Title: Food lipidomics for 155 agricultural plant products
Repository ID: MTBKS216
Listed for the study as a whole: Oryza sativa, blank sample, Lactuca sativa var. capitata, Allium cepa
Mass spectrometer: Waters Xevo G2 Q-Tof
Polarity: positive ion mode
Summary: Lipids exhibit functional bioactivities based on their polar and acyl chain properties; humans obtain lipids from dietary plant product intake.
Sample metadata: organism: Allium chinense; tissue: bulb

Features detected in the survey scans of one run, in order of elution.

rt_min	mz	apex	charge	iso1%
6.36	167.035	4.8e2	-	-
6.36	171.150	6.1e2	-	-
6.36	758.551	6.0e2	-	-
6.36	852.659	4.8e2	-	-
6.36	167.039	3.7e2	-	-
6.36	142.121	3.2e2	-	-
6.37	830.666	8.0e2	1	67
6.37	713.681	4.2e2	-	-
6.37	857.679	3.4e2	-	-
6.37	851.669	3.4e2	-	-
6.37	630.588	3.0e2	-	-
6.37	114.093	4.7e2	-	-
6.37	519.296	4.0e2	-	-
6.37	613.563	2.9e2	-	-
6.38	690.490	9.0e2	1	52
6.38	842.671	4.3e2	-	-
6.38	873.567	4.1e2	-	-
6.38	169.135	6.0e2	-	-
6.38	1177.801	5.5e2	-	-
6.38	207.160	4.3e2	-	-
6.39	739.474	9.9e2	1	33
6.39	149.025	9.4e2	-	-
6.39	898.689	9.2e2	1	55
6.39	885.725	5.4e2	-	-
6.39	575.508	4.0e2	-	-
6.39	118.088	3.1e2	-	-
6.39	784.562	3.1e2	-	-
6.39	301.215	9.8e2	-	-
6.39	1173.867	6.9e2	1	47
6.39	884.728	4.6e2	-	-
6.39	694.657	8.8e2	-	-
6.39	392.294	8.5e2	-	-
6.39	830.658	7.2e2	-	-
6.39	872.709	7.0e2	-	-
6.39	874.274	6.2e2	-	-
6.39	847.715	5.7e2	-	-
6.39	738.474	5.3e2	-	-
6.39	1177.850	3.5e2	-	-
6.40	738.482	6.6e2	-	-
6.40	125.109	4.3e2	-	-
6.40	913.767	4.1e2	1	56
6.40	737.489	7.6e2	-	-
6.40	650.621	6.3e2	-	-
6.40	167.032	4.0e2	-	-
6.40	715.503	3.7e2	-	-
6.41	871.702	8.6e2	-	-
6.41	632.611	3.5e2	-	-
6.41	760.578	3.2e2	-	-
6.41	695.664	7.4e2	1	44
6.41	190.961	6.9e2	-	-
6.41	139.124	4.4e2	-	-
6.41	561.536	4.2e2	-	-
6.41	876.256	3.0e2	-	-
6.42	190.958	9.1e2	-	-
6.42	561.516	4.2e2	-	-
6.42	128.109	3.8e2	-	-
6.42	142.123	3.4e2	-	-
6.42	831.661	3.1e2	-	-
6.42	875.273	5.9e2	-	-
6.42	718.516	5.3e2	-	-
6.42	954.786	4.0e2	-	-
6.42	842.667	3.6e2	-	-
6.43	111.090	9.1e2	-	-
6.43	912.777	5.2e2	-	-
6.43	428.376	3.3e2	-	-
6.43	783.551	3.7e2	-	-
6.43	739.462	3.2e2	-	-
6.43	752.735	3.0e2	-	-
6.43	846.707	6.3e2	-	-
6.43	561.510	4.1e2	-	-
6.44	149.935	7.0e2	-	-
6.44	694.694	3.9e2	-	-
6.44	796.389	3.4e2	-	-
6.44	338.342	4.3e2	-	-
6.44	754.371	3.7e2	-	-
6.45	169.132	8.4e2	-	-
6.45	784.600	4.8e2	-	-
6.45	718.543	4.3e2	-	-
6.45	756.340	4.3e2	-	-
6.45	796.375	4.1e2	-	-
6.45	114.090	3.1e2	-	-
6.45	151.125	2.8e2	-	-
6.45	759.572	4.7e2	-	-
6.45	873.607	4.2e2	-	-
6.45	691.486	3.3e2	-	-
6.46	753.353	8.9e2	-	-
6.46	301.213	5.5e2	-	-
6.46	183.101	4.4e2	-	-
6.47	877.714	3.6e2	-	-
6.47	697.477	3.6e2	-	-
6.47	1199.899	3.5e2	-	-
6.47	188.956	7.5e2	-	-
6.47	183.147	3.9e2	-	-
6.47	279.160	3.9e2	-	-
6.47	167.031	3.5e2	-	-
6.48	114.094	4.3e2	-	-
6.48	1198.909	2.9e2	-	-
6.48	633.557	4.6e2	-	-
6.48	128.110	3.9e2	-	-
6.49	872.546	4.0e2	-	-
